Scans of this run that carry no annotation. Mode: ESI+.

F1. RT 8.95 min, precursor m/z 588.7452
124.0845; 500 / 175.1330; 440
178.0539; 500 / 204.1513; 639
228.2023; 739 / 262.2001; 599
280.2616; 460 / 310.3154; 999
319.0316; 480 / 371.2462; 440
486.8445; 659 / 492.8560; 579
505.1891; 500 / 547.1748; 460
570.4585; 579 / 571.3871; 579
576.6833; 559 / 588.7479; 759

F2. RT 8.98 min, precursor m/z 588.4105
81.0192; 549 / 117.0898; 999
145.1024; 686 / 153.1503; 549
175.1313; 862 / 186.1240; 783
233.1727; 725 / 244.1648; 921
246.8283; 706 / 254.0426; 646
255.1576; 549 / 316.6820; 646
333.1765; 568 / 380.2695; 568
419.1149; 549 / 487.3147; 588
555.9885; 588 / 586.0149; 549

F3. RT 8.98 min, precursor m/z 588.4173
80.9487; 567 / 117.0921; 683
157.1053; 700 / 186.1247; 583
215.1429; 766 / 233.1757; 716
244.1661; 466 / 248.8669; 533
267.1701; 999 / 306.2772; 483
343.2129; 567 / 351.7303; 500
380.2516; 516 / 401.2742; 516
558.0176; 616 / 570.4089; 466
582.7414; 616 / 586.0574; 683

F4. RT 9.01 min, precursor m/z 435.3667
98.9836; 999 / 116.9937; 102
267.1714; 115

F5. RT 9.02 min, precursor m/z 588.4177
81.0288; 603 / 117.0900; 999
137.1073; 655 / 154.1230; 500
176.1389; 551 / 215.1460; 878
265.1819; 586 / 273.1810; 551
371.1567; 482 / 379.2312; 568
383.2578; 500 / 496.3323; 500
550.6924; 482 / 554.3873; 551
558.0193; 620 / 561.3712; 586
585.6362; 534 / 588.4159; 844

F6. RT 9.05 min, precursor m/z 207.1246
83.0599; 60 / 85.0436; 81
124.0838; 149 / 125.0698; 155
148.0855; 200 / 150.0652; 218
163.1339; 63 / 164.0715; 140
165.0795; 69 / 165.1119; 999
166.0994; 250 / 166.1190; 134
189.0864; 54 / 207.1219; 844

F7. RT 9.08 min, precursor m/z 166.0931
84.0428; 43 / 109.0774; 29
122.9268; 32 / 124.0860; 873
125.0829; 45 / 148.0860; 35
150.0554; 25 / 166.0965; 999

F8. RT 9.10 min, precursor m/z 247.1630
83.0617; 94 / 124.0856; 999
125.0905; 212 / 148.0844; 138
149.0900; 62 / 156.0793; 76
189.1153; 126 / 201.1125; 109
202.9765; 47 / 206.1348; 135

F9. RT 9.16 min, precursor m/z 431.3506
98.9850; 504 / 113.0941; 81
137.0572; 78 / 139.0342; 72
151.0702; 150 / 165.0542; 172
165.0904; 81 / 167.0704; 405
169.0174; 81 / 176.1614; 94
179.0685; 146 / 179.1105; 96
203.1055; 76 / 217.1204; 76
221.1156; 72 / 429.2787; 175
429.3199; 197 / 431.3546; 999

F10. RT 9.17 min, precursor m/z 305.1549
78.0326; 44 / 86.0647; 42
91.0543; 75 / 151.0097; 44
177.0769; 46 / 212.2369; 172
263.8273; 39 / 289.1470; 35
303.1345; 135 / 305.1553; 999

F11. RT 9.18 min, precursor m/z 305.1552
91.0384; 36 / 91.0529; 36
101.0648; 45 / 126.0214; 48
138.9079; 39 / 171.0644; 34
176.9546; 82 / 193.0724; 66
212.2325; 57 / 226.0912; 34
230.1495; 52 / 279.9117; 57
285.8253; 75 / 303.1180; 68
303.1425; 46 / 305.1557; 999

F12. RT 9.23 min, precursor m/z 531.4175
101.0694; 999 / 102.0756; 74
113.0434; 77 / 123.0529; 188
165.0880; 74 / 167.0657; 90
178.1235; 87 / 178.8327; 84
192.9044; 114 / 307.1089; 104
333.3184; 87 / 349.0615; 77
438.3127; 87 / 450.7462; 77
489.3148; 141 / 529.3816; 111
529.4306; 80 / 529.5419; 248

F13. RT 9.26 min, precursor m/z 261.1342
90.9732; 54 / 118.9731; 38
147.0934; 48 / 166.1974; 55
192.1368; 52 / 244.1206; 36
259.1173; 44 / 261.1311; 999

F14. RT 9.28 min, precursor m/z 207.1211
83.0580; 286 / 146.0788; 60
148.0858; 270 / 149.0715; 173
149.1066; 77 / 150.0640; 393
162.0636; 60 / 164.0974; 80
164.1177; 93 / 165.1129; 999
166.0925; 183 / 179.1316; 60
191.0795; 63 / 207.1222; 876

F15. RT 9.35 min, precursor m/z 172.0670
85.0685; 49 / 130.0250; 65
130.0602; 999 / 172.0685; 139

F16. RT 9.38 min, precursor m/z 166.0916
83.0603; 44 / 84.0490; 28
124.0860; 999 / 125.0703; 48
148.0869; 33

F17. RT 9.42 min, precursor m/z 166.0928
83.0587; 34 / 84.0429; 28
85.0406; 37 / 109.0759; 22
124.0856; 999 / 125.0715; 119
148.0835; 59 / 149.0397; 26

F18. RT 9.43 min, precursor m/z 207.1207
83.0564; 98 / 97.0762; 58
107.0532; 80 / 109.0731; 54
124.0562; 54 / 124.0795; 80
147.0826; 67 / 148.0843; 288
150.0669; 92 / 150.1654; 51
162.1256; 60 / 165.1125; 445
166.0977; 154 / 167.0280; 63
190.0906; 67 / 207.1214; 999

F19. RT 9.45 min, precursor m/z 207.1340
101.0577; 83 / 121.0780; 195
147.0923; 120 / 148.0858; 492
149.0901; 83 / 150.0654; 203
154.0210; 75 / 163.1060; 113
164.1110; 128 / 165.1116; 999
166.0940; 406

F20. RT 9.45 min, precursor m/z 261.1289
126.0285; 39 / 164.0802; 36
176.0027; 43 / 261.1300; 999

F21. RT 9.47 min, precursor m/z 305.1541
80.9482; 26 / 91.0539; 116
168.0322; 37 / 170.0278; 26
180.1105; 23 / 222.1613; 23
289.7830; 28 / 303.1348; 76
303.1731; 20 / 305.1567; 999

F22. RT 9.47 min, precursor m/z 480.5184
115.0730; 53 / 123.1037; 47
124.9417; 57 / 147.0517; 99
151.0076; 49 / 180.1327; 79
187.9994; 49 / 228.2279; 105
264.8499; 53 / 269.1189; 55
285.3119; 59 / 292.2289; 77
301.1408; 47 / 383.3871; 42
417.2462; 63 / 431.9484; 42
465.1807; 42 / 480.5121; 999

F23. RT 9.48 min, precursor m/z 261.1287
136.0815; 58 / 162.0895; 49
194.0565; 54 / 221.1446; 58
237.8995; 49 / 261.1291; 999

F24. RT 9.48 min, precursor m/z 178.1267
79.9340; 41 / 95.0594; 54
119.0509; 261 / 136.0939; 54
138.0777; 78 / 149.0183; 98
151.0967; 111 / 176.1348; 62
178.1232; 999

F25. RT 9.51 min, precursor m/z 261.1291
90.9764; 85 / 95.0626; 49
159.0666; 80 / 178.0734; 72
206.1164; 38 / 217.1439; 87
244.1399; 40 / 261.1292; 999

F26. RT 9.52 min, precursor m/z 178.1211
96.0858; 100 / 119.0493; 443
120.0599; 62 / 134.0729; 86
136.0873; 108 / 151.0828; 59
160.0928; 116 / 178.1212; 999

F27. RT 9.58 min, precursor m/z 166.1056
84.0451; 79 / 85.0342; 43
94.0673; 28 / 107.0617; 32
109.1001; 28 / 119.0596; 21
120.0759; 30 / 123.0754; 29
124.0858; 999 / 125.0704; 104
126.0687; 27 / 138.0902; 42
148.0855; 156 / 150.0654; 49

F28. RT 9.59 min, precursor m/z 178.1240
91.0525; 104 / 95.0581; 42
119.0479; 104 / 120.0538; 53
135.0935; 44 / 150.1026; 38
160.8235; 24 / 161.0970; 39
176.1184; 35 / 178.1212; 999

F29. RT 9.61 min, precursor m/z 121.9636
83.0579; 245 / 107.0598; 236
121.9654; 999

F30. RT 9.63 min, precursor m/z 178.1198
119.0498; 154 / 129.0431; 47
136.0877; 47 / 138.0916; 62
146.9077; 47 / 161.0770; 55
178.1232; 999

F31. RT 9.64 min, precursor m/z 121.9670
120.9583; 179 / 121.9648; 999
122.0676; 579

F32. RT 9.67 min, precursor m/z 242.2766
85.1007; 999 / 107.9637; 117
175.0354; 333 / 177.1030; 169
184.8894; 234 / 225.1019; 140

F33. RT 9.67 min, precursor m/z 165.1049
83.0597; 156 / 108.0554; 54
123.0768; 81 / 124.0871; 999
125.0708; 102 / 125.0908; 66
126.0773; 123 / 146.0978; 108
147.0546; 84 / 147.0901; 123
148.0715; 129 / 148.0894; 413

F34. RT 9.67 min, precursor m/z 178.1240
91.0522; 212 / 119.0474; 281
124.0866; 104 / 135.0230; 59
135.0648; 88 / 137.0729; 78
178.1212; 999

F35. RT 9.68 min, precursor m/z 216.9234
94.0758; 628 / 118.0824; 800
148.0915; 542 / 158.0035; 743
162.1031; 600 / 173.9901; 514
177.0961; 800 / 200.1004; 999

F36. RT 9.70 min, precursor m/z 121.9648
82.0644; 329 / 105.0660; 100
121.9658; 999

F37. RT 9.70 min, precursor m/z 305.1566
80.9513; 36 / 151.0095; 52
168.0374; 56 / 170.0304; 54
190.0157; 45 / 212.2363; 223
220.1196; 63 / 239.0595; 59
259.0198; 70 / 275.9639; 85
303.1181; 67 / 305.1552; 999

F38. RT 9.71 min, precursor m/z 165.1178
83.0589; 92 / 121.0890; 33
123.0868; 31 / 124.0859; 999

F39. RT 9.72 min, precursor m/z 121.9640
81.0433; 305 / 108.0779; 278
121.9661; 999

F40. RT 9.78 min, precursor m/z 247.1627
80.9459; 50 / 83.0601; 47
107.9637; 27 / 124.0616; 40
124.0865; 999 / 125.0846; 148
144.0035; 42 / 148.0845; 70
163.0926; 34 / 185.1511; 52
189.1098; 65 / 204.0732; 40
204.1458; 35 / 206.1384; 75
207.1331; 40 / 228.9679; 55
245.1281; 35 / 247.1638; 106

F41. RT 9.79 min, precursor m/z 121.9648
95.0650; 213 / 121.9637; 999

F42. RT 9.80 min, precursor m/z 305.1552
91.0527; 77 / 92.0582; 33
134.0951; 29 / 168.0428; 48
169.0256; 23 / 170.0119; 27
190.0255; 43 / 212.2390; 123
225.0874; 27 / 245.1067; 29
258.0002; 34 / 278.0553; 27
289.1124; 30 / 303.1166; 27
303.1479; 40 / 305.1560; 999

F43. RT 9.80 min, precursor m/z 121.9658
82.0669; 400 / 91.0539; 263
121.9653; 999

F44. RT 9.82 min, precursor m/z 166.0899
83.0571; 26 / 84.0414; 21
85.0385; 28 / 107.0570; 25
124.0859; 999 / 125.0502; 25
125.0697; 71 / 125.0911; 32
138.0994; 21 / 148.0823; 32
149.0839; 25

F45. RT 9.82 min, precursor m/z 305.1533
104.0070; 41 / 168.0337; 39
190.0114; 65 / 209.1105; 27
212.2130; 32 / 212.2425; 51
215.9926; 27 / 237.0668; 38
240.0722; 54 / 246.0576; 33
258.0047; 29 / 303.1567; 50
303.2992; 27 / 305.1556; 999

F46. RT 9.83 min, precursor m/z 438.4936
98.9810; 999 / 104.0079; 301
116.9942; 203 / 134.9984; 203
135.1152; 203 / 147.0155; 150
179.0558; 248 / 196.0067; 186
211.0359; 336 / 220.0665; 168
233.0140; 195 / 246.9823; 212
277.1369; 221 / 321.0887; 327
331.1926; 186 / 385.1438; 195
436.2304; 274

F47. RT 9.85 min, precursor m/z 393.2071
82.9441; 37 / 90.9748; 112
91.9831; 44 / 109.0016; 54
158.9636; 68 / 176.1205; 45
195.1254; 40 / 213.1049; 42
217.1048; 42 / 226.9517; 39
235.0997; 48 / 254.0483; 48
335.1434; 36 / 357.0909; 54
374.9937; 37 / 391.1897; 75
391.2304; 36 / 393.2115; 999

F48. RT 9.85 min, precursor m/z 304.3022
91.0534; 128 / 99.0416; 85
104.0072; 91 / 107.8591; 67
136.0093; 61 / 169.0320; 70
170.0317; 167 / 172.9914; 73
190.0200; 164 / 191.0329; 64
212.2398; 255 / 213.2466; 58
227.1265; 76 / 235.0325; 94
257.9524; 64 / 258.0052; 70
262.1638; 94 / 304.2978; 999

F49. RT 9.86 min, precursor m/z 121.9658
96.0783; 106 / 121.9652; 999

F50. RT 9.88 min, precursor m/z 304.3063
91.0532; 538 / 101.0673; 274
104.0072; 461 / 113.0550; 274
151.0112; 253 / 155.9678; 253
168.0359; 242 / 171.0649; 242
174.1052; 296 / 175.0342; 307
212.2347; 999 / 212.2687; 296
213.2409; 220 / 236.1160; 242
245.0948; 329 / 266.1533; 242
302.2587; 231 / 302.3073; 505

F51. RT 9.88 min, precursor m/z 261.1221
123.0459; 932 / 162.0993; 966
219.1656; 999 / 243.1968; 566

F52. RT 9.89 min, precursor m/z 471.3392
104.0085; 599 / 170.0249; 400
174.9906; 599 / 195.1257; 599
200.9557; 555 / 201.1157; 511
247.8835; 488 / 297.1536; 822
303.9864; 511 / 305.1345; 732
335.2263; 999 / 336.0633; 511
347.1733; 444 / 386.9772; 511
404.9768; 577 / 425.2379; 466
450.9354; 488 / 469.3127; 866

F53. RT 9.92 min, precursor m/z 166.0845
82.0140; 27 / 82.0636; 40
83.0577; 90 / 84.0426; 68
107.0640; 33 / 108.0798; 21
123.0905; 49 / 124.0859; 999
125.0750; 122 / 125.0837; 145
148.0896; 40 / 149.0944; 28
150.0633; 40

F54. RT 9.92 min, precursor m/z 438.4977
87.0421; 34 / 98.9837; 58
99.9896; 28 / 158.9562; 30
190.0154; 41 / 202.9636; 33
215.9916; 34 / 233.0199; 25
239.1361; 26 / 258.0140; 26
298.9766; 30 / 318.2144; 27
355.1172; 42 / 379.2141; 26
393.9861; 26 / 421.3425; 26
436.1906; 26 / 438.5013; 999

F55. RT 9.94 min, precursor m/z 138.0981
95.0608; 70 / 96.0778; 48
121.0751; 59 / 138.1015; 999

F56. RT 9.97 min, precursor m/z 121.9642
80.9404; 133 / 83.0592; 314
112.0548; 133 / 121.9644; 999

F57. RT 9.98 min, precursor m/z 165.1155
83.0599; 93 / 106.0589; 33
123.0848; 34 / 124.0858; 999
124.9154; 31 / 125.0684; 75
147.9390; 28 / 148.0337; 34
148.0830; 110 / 149.0822; 49
165.1128; 363

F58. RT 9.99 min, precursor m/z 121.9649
82.0644; 81 / 83.0560; 126
90.9324; 92 / 121.9628; 999

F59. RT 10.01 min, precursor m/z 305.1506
82.0243; 202 / 91.0519; 259
149.0171; 250 / 168.0338; 999
169.0358; 192 / 170.0325; 288
183.7933; 259 / 190.0142; 375
207.7557; 231 / 212.2340; 163
245.1833; 192 / 258.0052; 182
258.1351; 211 / 303.1408; 759
303.3094; 231

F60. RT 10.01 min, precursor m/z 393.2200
88.9841; 615 / 90.9761; 999
147.0130; 423 / 156.0121; 461
158.9642; 884 / 159.9708; 461
174.0018; 749 / 194.1282; 346
226.9529; 423 / 255.1366; 500
273.1778; 423 / 299.1667; 442
308.1038; 384 / 322.9715; 480
334.1516; 595 / 337.1650; 365
391.2099; 653 / 391.2933; 384

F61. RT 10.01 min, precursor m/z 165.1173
82.0296; 93 / 83.0571; 129
84.0428; 57 / 106.0605; 111
107.0582; 83 / 122.0716; 169
124.0856; 999 / 132.0670; 93
147.0888; 75 / 148.0866; 478
150.1067; 90

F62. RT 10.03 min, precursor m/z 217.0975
80.9455; 888 / 82.9406; 472
90.9712; 444 / 123.0886; 555
133.9317; 527 / 136.0878; 888
147.0918; 916 / 173.1067; 999
173.9893; 916 / 175.0925; 777
187.1012; 666 / 189.0791; 527

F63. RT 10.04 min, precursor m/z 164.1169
82.0635; 101 / 90.9711; 125
122.0940; 77 / 124.0514; 82
124.0856; 999 / 125.0700; 285
140.9761; 106 / 148.0852; 700
164.1159; 999

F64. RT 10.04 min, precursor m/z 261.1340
126.0254; 888 / 127.0263; 851
175.1459; 999 / 201.1032; 666
220.1722; 703 / 243.0891; 814
244.1508; 814 / 259.1983; 740

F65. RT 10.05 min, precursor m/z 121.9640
98.9496; 72 / 105.0563; 69
121.9656; 999

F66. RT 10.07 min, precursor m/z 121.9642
82.0646; 144 / 105.0674; 122
107.0607; 178 / 121.9649; 999

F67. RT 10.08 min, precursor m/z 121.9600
121.8046; 56 / 121.9660; 999
122.0934; 198

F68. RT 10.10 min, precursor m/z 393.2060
87.9758; 61 / 90.9765; 83
104.0051; 70 / 115.0710; 70
118.9750; 77 / 158.9608; 131
168.0351; 96 / 190.0204; 112
190.0483; 80 / 193.9847; 67
212.1349; 77 / 222.9719; 83
226.9498; 215 / 254.9745; 61
258.0151; 74 / 273.1494; 77
333.2050; 64 / 393.2079; 999

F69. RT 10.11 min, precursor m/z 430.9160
90.9784; 152 / 140.0632; 73
158.0315; 103 / 158.9627; 189
159.9618; 172 / 165.0853; 83
191.0651; 86 / 196.0763; 73
226.9494; 999 / 242.2822; 69
272.9592; 109 / 295.8962; 66
361.1628; 76 / 398.2017; 79
428.3015; 116 / 429.1577; 76
429.2837; 413 / 429.3261; 251

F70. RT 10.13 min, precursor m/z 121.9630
121.0769; 58 / 121.9644; 999
122.0697; 133 / 122.0944; 79

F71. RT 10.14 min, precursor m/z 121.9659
121.0610; 77 / 121.9646; 999
122.0634; 52 / 122.0939; 364

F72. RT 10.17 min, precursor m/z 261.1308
90.9755; 84 / 91.9786; 53
192.0746; 37 / 204.0661; 32
220.1255; 37 / 243.1216; 26
245.0325; 37 / 259.1131; 37
259.2332; 50 / 259.2838; 34
261.1306; 999

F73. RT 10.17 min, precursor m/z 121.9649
82.0576; 85 / 121.9644; 999

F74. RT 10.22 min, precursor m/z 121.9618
82.0668; 75 / 95.0576; 104
103.9568; 90 / 107.0588; 111
121.9649; 999

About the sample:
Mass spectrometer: maXis
Study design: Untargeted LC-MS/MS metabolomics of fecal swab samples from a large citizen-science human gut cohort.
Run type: blank
Project: AmericanGut3K dataset
